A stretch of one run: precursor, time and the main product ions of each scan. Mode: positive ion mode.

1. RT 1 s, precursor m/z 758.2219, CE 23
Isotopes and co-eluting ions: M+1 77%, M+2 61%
149.0450: 11
221.0850: 18
225.0430: 8
239.0953: 17
281.0513: 36
295.1042: 12
299.0619: 100
341.0190: 14
355.0699: 39
359.0291: 26
415.0373: 40
429.0889: 63
503.1075: 57
758.2203: 9

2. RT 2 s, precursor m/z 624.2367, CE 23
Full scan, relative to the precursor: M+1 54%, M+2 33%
142.9385: 85
283.0709: 86
295.1035: 96
350.2807: 100
361.0967: 86
615.1979: 88

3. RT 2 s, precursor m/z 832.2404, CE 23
107.9665: 10
239.0944: 17
275.7142: 10
281.0515: 13
288.0819: 10
299.0621: 29
355.0697: 100
359.0301: 16
429.0899: 23
567.9461: 9
650.0573: 10
745.8356: 9

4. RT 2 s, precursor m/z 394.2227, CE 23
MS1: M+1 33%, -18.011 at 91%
162.8534: 100
250.2558: 90
351.0702: 90

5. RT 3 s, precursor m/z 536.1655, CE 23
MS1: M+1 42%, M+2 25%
235.7982: 31
281.0523: 42
295.8609: 34
299.0616: 100
415.0365: 64
503.1097: 59

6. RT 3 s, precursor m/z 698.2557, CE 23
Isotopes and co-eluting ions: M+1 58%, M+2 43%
209.9771: 54
221.0843: 95
295.1028: 100
369.1213: 89

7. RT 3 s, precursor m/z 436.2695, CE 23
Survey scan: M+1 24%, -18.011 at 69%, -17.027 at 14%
90.1069: 78
117.9062: 100
132.8607: 85
246.9290: 91

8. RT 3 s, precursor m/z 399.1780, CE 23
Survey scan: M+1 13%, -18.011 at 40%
64.9886: 4
123.8666: 3
163.9604: 3
399.1774: 100

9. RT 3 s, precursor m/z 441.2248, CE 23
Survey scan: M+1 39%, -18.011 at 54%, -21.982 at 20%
58.9702: 6
196.7704: 7
223.8755: 7
392.2645: 7
441.2253: 100

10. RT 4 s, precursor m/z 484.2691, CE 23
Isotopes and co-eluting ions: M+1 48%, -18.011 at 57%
54.9882: 38
168.2038: 45
221.7874: 50
484.2743: 100

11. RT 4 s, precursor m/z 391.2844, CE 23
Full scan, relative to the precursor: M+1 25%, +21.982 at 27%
81.9966: 100
95.0275: 88
140.8294: 88
154.1476: 85
200.2050: 99

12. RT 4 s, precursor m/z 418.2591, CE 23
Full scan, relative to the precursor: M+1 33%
88.9781: 100
102.9634: 95
176.0832: 100
294.3511: 93

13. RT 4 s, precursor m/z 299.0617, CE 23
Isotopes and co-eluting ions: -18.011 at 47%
54.0162: 93
57.9138: 83
259.0186: 92
299.0635: 100

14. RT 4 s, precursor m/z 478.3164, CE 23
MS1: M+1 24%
88.9782: 100
132.0292: 98
144.0051: 100
159.0327: 86
204.2525: 94
233.8961: 85
298.2819: 89

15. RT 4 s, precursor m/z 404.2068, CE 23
80.9538: 100
100.9171: 97
119.8568: 100
128.8300: 89
164.9019: 84
168.8808: 92

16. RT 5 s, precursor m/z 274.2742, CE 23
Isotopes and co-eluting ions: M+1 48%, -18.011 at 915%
51.4138: 12
52.4782: 11
60.3849: 10
61.5939: 10
65.6986: 11
77.0603: 11
108.2686: 11
195.1159: 11
274.2736: 100

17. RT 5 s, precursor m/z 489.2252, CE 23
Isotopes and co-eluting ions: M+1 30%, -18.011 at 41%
86.1026: 9
96.0624: 8
144.9470: 8
203.2565: 8
280.1119: 8
475.0203: 9
489.2250: 100

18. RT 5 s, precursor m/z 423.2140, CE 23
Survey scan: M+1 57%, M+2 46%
60.9438: 8
62.0042: 8
150.8936: 9
212.2660: 10
314.8965: 11
344.8320: 9
367.0799: 11
423.2128: 100

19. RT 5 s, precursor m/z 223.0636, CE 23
50.0310: 14
87.0313: 16
169.1921: 14
223.0638: 100

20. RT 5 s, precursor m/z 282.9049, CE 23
72.9895: 89
101.8560: 93
190.2172: 96
215.1874: 100

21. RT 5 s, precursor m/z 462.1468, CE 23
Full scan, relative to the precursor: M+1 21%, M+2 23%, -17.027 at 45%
53.0182: 92
115.1301: 95
143.9247: 83
174.8905: 79
197.1160: 78
432.4478: 82
437.8857: 100

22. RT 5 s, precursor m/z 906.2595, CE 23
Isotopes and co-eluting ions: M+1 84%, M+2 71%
100.0702: 21
137.9485: 19
142.9387: 18
203.0851: 100
310.7822: 24
356.0724: 24
429.0889: 33
478.0554: 22
579.1202: 20
604.4639: 22
690.2227: 23
751.5297: 21
793.4418: 19
799.6238: 21

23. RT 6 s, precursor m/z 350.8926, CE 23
69.9082: 95
85.9961: 87
198.2550: 95
242.7285: 92
258.0407: 100

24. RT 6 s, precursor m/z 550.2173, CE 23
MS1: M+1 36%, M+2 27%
72.8858: 95
102.0518: 98
301.8165: 97
343.8238: 100
355.3133: 88

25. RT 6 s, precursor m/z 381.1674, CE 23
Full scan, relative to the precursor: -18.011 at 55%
79.8788: 7
141.9477: 6
253.8271: 7
319.6762: 6
381.1670: 100

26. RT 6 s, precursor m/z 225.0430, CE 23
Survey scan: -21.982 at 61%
141.0713: 26
210.9249: 24
225.0428: 100

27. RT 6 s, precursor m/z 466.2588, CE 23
56.2052: 83
56.7074: 81
66.6270: 84
101.0372: 79
103.6950: 86
104.2808: 88
117.3693: 94
205.6485: 100
207.5616: 83
218.3665: 89
327.3105: 84
438.8187: 78

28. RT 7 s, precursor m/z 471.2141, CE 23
101.9859: 21
110.0489: 21
236.0546: 21
313.9481: 24
323.8155: 22
442.7674: 21
471.2123: 100

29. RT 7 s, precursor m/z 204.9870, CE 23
49.9921: 9
53.9701: 10
58.0598: 11
61.9598: 11
88.9780: 13
149.1325: 13
160.1026: 11
163.1892: 10
204.9871: 100

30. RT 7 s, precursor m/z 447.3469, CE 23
57.1306: 92
62.3983: 84
79.2495: 91
81.5416: 94
88.9781: 90
122.4693: 100

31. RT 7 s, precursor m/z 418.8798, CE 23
52.2345: 91
64.3541: 77
84.8139: 78
97.6608: 100
107.9007: 86
109.0857: 79
152.5652: 87
281.4022: 84
415.1367: 83

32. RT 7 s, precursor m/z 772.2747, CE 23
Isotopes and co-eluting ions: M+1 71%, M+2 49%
175.8048: 60
202.0886: 100
208.8038: 55
279.3105: 75
444.4240: 61
602.2584: 60
621.2692: 60

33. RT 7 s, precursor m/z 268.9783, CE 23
56.3428: 86
64.1510: 96
71.9910: 92
92.8245: 100
95.3671: 83
98.5846: 79
105.4812: 87
111.2179: 81
111.9467: 79
113.0037: 85
168.3836: 91
253.5121: 89

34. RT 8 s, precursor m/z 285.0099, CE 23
78.0808: 56
202.0656: 100
255.9104: 55

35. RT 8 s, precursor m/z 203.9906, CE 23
49.0707: 15
57.9420: 16
87.9588: 18
203.9907: 100

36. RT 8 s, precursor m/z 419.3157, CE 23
117.9380: 82
130.9335: 83
148.9690: 81
282.0755: 87
371.2025: 92
371.4352: 100

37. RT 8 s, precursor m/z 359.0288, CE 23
86.0029: 98
213.7781: 91
220.1606: 100

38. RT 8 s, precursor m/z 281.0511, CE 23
137.8281: 36
139.9252: 44
142.0063: 49
185.0187: 39
212.1415: 44
251.7499: 45
281.0508: 100

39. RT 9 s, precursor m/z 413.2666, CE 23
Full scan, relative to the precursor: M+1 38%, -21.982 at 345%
81.0776: 25
137.1462: 20
146.1073: 19
199.7669: 21
266.0871: 19
413.2677: 100

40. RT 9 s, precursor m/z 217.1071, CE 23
56.9718: 16
155.0700: 27
217.1070: 100

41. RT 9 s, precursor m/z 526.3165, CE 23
70.0197: 83
71.0255: 83
224.8742: 95
282.7956: 90
425.3863: 85
522.8628: 100

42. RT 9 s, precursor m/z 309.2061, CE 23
50.4814: 94
55.5458: 93
56.9713: 98
57.7042: 88
59.8660: 86
74.3967: 91
134.1795: 97
160.4297: 100

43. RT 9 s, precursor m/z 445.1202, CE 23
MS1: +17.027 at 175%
232.9707: 50
246.7677: 44
305.7305: 41
341.0174: 72
359.0291: 100

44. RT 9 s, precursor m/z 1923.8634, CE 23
152.0564: 75
172.0714: 65
202.0887: 100
331.4205: 60
382.5938: 60
449.2645: 64
718.3955: 63
747.4656: 59
906.7997: 63
1296.9772: 66
1314.7291: 58
1529.0905: 64
1870.3287: 79
1895.3438: 67

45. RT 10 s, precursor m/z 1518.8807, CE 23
156.9501: 84
221.7129: 85
222.8983: 76
419.8366: 89
507.8265: 99
1069.8741: 99
1281.3689: 100

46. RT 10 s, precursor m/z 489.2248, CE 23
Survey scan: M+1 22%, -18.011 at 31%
77.0542: 100
117.8960: 100
190.8714: 90
227.9971: 91
270.7235: 91

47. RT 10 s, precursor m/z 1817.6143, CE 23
365.3485: 78
424.5558: 74
461.4861: 88
600.3253: 100
634.7010: 78
689.0282: 93
730.4631: 86
964.4999: 81
1522.5815: 91

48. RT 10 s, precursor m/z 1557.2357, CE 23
158.0686: 87
158.8692: 87
190.9864: 76
262.1521: 80
268.3800: 76
347.0922: 75
608.4632: 85
1429.9362: 100
1500.4385: 97

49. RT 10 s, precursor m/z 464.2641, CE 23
139.9781: 68
202.0657: 100
339.9138: 71
386.1710: 73

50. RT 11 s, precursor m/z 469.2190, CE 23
108.9280: 29
201.9050: 32
246.1496: 30
307.3472: 34
469.2207: 100

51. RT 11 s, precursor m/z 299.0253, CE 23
75.9572: 71
88.1085: 74
93.0440: 100
100.1293: 87
102.8482: 91
178.1001: 94
199.9843: 89
217.8029: 84
289.9051: 78

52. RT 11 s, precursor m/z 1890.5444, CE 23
195.1340: 81
246.2263: 80
333.2852: 77
599.3403: 83
729.8108: 83
958.9998: 79
989.1491: 79
1370.7451: 98
1494.2393: 97
1687.9578: 87
1710.9525: 99
1800.2977: 100

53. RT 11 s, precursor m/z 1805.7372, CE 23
200.1064: 76
203.4879: 83
247.9886: 100
287.4432: 86
287.9213: 78

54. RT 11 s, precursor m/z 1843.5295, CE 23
162.3822: 74
173.7082: 83
181.3974: 89
186.9881: 82
214.4510: 100
228.5103: 76
273.5902: 98
371.8049: 78
396.8625: 73
725.8369: 95
764.3949: 83
1122.9412: 89
1392.8066: 88

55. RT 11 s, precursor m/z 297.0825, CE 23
117.0878: 85
234.1024: 96
278.0901: 100

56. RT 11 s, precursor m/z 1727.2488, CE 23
192.0677: 93
216.5842: 92
268.6969: 79
337.9524: 88
402.0875: 80
456.2625: 83
534.7775: 84
592.0070: 85
869.3124: 93
1114.7838: 85
1163.2299: 94
1252.0953: 100

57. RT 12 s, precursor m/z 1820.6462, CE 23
186.2019: 84
190.1577: 77
190.4020: 79
191.3420: 76
208.6577: 82
224.7944: 83
229.7103: 81
306.2286: 84
414.2949: 84
540.9402: 82
877.2168: 79
1340.2662: 100
1455.7356: 87

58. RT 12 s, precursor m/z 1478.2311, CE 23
197.1779: 92
211.9402: 71
248.8114: 83
286.6906: 70
604.5543: 80
692.8699: 87
753.7118: 80
1024.2920: 100

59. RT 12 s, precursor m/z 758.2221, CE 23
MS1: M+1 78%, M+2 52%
149.0450: 9
167.0556: 7
221.0850: 17
225.0428: 10
239.0952: 18
281.0509: 32
295.1030: 11
299.0618: 100
341.0186: 7
355.0702: 43
359.0285: 35
415.0369: 34
429.0887: 58
503.1072: 50

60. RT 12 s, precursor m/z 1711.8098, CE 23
308.6010: 93
316.1801: 78
382.5147: 100
457.8911: 84
492.0539: 84
815.6648: 98
1167.2640: 80
1497.0753: 88

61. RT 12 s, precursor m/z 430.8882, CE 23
83.1060: 32
88.9782: 30
91.0567: 30
117.9589: 31
170.1792: 29
181.8867: 33
361.0264: 100

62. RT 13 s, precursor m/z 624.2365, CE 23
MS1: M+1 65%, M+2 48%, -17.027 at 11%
85.9131: 63
88.9780: 100
126.9016: 64
271.8373: 59
295.1031: 80
375.8187: 67

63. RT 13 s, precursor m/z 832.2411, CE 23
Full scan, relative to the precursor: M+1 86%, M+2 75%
105.8990: 10
124.9900: 9
221.0852: 16
239.0957: 25
281.0519: 17
299.0629: 29
355.0702: 100
359.0276: 15
363.1071: 10
415.0377: 13
429.0896: 18
503.1077: 13
781.6389: 11
800.1005: 11

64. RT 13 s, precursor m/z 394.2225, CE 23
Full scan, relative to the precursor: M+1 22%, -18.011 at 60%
55.9736: 59
202.0656: 100
245.1145: 54
338.8678: 53
370.0383: 49
380.3964: 50

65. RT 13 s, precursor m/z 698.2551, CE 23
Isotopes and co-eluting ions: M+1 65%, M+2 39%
221.0842: 65
229.0293: 63
239.0939: 73
269.8533: 68
295.1035: 60
299.0615: 74
312.3335: 60
369.1217: 100
624.7316: 59

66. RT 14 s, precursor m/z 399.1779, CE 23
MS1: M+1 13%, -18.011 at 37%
67.0012: 3
72.9058: 3
157.8186: 3
189.8882: 3
302.6690: 3
328.2021: 3
399.1777: 100

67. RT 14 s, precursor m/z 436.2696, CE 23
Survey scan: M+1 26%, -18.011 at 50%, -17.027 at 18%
62.9308: 87
104.1011: 93
203.9624: 97
211.9304: 95
212.1642: 100
315.8671: 100

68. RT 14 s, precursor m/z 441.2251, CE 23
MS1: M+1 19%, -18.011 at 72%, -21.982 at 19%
54.9569: 4
144.9051: 4
202.0656: 8
349.6764: 4
357.7309: 5
427.5175: 6
441.2244: 100

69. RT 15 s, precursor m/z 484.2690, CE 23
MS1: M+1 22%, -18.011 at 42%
60.0331: 59
65.9661: 73
212.1518: 60
231.9780: 58
484.2735: 100

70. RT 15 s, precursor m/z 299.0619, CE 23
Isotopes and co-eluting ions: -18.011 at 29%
58.9024: 74
75.4581: 72
80.7290: 78
111.5705: 91
299.0605: 100

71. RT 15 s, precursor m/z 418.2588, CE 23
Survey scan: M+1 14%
53.3056: 94
54.8234: 90
55.0696: 91
57.8872: 94
59.4679: 89
68.3765: 91
80.5682: 89
158.5819: 87
162.3275: 87
223.8308: 96
373.1901: 100

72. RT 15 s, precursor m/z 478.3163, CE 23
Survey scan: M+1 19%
74.0134: 78
83.0056: 85
164.9404: 100
197.0131: 95
429.3557: 91

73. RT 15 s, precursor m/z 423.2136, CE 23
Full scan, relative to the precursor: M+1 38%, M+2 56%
111.0049: 8
226.9470: 9
234.0815: 7
308.0640: 6
423.2138: 100

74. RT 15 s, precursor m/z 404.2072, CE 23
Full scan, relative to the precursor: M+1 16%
64.8993: 96
71.0813: 100
147.1690: 90
267.0078: 84

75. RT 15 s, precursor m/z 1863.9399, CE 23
152.4048: 65
190.9837: 76
425.9716: 97
554.3904: 80
630.3828: 86
736.5961: 84
855.4839: 100

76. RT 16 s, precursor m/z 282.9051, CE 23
66.9658: 95
83.9936: 68
99.8946: 84
103.0941: 84
180.2059: 80
202.0109: 100

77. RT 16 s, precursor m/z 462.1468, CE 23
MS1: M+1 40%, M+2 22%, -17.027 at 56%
67.2435: 82
112.6538: 90
160.2662: 98
181.5110: 86
195.2608: 100
196.9100: 94
227.6131: 89
282.4251: 86

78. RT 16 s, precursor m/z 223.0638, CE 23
52.6544: 16
67.3678: 16
67.4482: 17
67.5282: 16
69.4352: 16
69.8423: 17
77.2655: 17
111.8316: 16
162.4491: 16
168.4872: 16
179.9908: 15
195.4137: 18
202.4781: 17
223.0639: 100

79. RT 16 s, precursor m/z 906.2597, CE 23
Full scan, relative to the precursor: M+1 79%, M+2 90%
349.8885: 42
355.0708: 100
378.4427: 40
429.0891: 77
482.6836: 43
575.9072: 42
649.8144: 41
775.9194: 39
807.7920: 37

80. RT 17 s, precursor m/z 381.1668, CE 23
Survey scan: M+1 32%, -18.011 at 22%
62.9977: 8
65.0177: 8
96.8971: 7
98.9676: 7
203.0709: 7
365.7962: 8
381.1670: 100

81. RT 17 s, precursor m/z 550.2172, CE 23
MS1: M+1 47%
189.8309: 81
205.7888: 86
249.2939: 90
511.4004: 100

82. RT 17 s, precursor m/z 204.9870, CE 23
88.9781: 14
93.0260: 13
167.0098: 12
198.1042: 12
204.9874: 100

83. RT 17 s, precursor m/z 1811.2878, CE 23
165.1374: 83
187.7466: 69
223.5997: 90
272.0709: 77
285.8324: 74
314.7841: 76
428.5538: 71
478.6391: 72
492.9918: 74
498.8853: 78
544.1044: 94
1527.3318: 100

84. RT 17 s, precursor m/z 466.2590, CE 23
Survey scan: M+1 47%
55.7770: 76
56.6896: 71
59.0205: 75
61.5778: 77
74.4967: 88
79.5131: 83
101.0932: 76
105.1862: 100
117.5164: 79
282.4058: 80

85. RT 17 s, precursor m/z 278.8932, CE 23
68.0306: 19
129.1215: 20
203.0856: 100
217.1987: 18

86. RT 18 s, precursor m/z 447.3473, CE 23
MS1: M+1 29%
53.4644: 84
60.2877: 84
60.8729: 75
69.3557: 87
69.4679: 74
71.3636: 100
96.3873: 78
105.0732: 85
111.2375: 74
111.4733: 87
189.0276: 77
280.5694: 93
317.3241: 80
328.6213: 87

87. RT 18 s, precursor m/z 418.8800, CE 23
59.0568: 97
115.1082: 100
286.6880: 99
373.7971: 91

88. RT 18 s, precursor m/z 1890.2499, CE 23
184.0760: 92
205.0762: 84
266.6099: 87
659.7131: 88
1392.8329: 88
1817.7128: 100

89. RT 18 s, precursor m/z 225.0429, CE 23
56.0758: 18
63.9137: 23
68.0025: 23
89.0558: 22
90.0201: 20
101.0427: 22
225.0426: 100

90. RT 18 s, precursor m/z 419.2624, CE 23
51.7393: 71
59.5654: 86
71.3113: 72
77.3013: 100
154.6847: 70
202.6612: 68
260.5425: 70
381.1278: 97

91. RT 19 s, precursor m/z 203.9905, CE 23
82.1184: 21
128.9061: 25
184.2130: 22
203.9907: 100

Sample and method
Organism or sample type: Homo sapiens
Instrument: Thermo Orbitrap Exploris 240
Material: cultured fibroblast cells
Strain: HFF-hTERT fibroblasts
Time: 24 hours post infection
Treatment: HCMV infection (TB40/E-GFP)
Sample: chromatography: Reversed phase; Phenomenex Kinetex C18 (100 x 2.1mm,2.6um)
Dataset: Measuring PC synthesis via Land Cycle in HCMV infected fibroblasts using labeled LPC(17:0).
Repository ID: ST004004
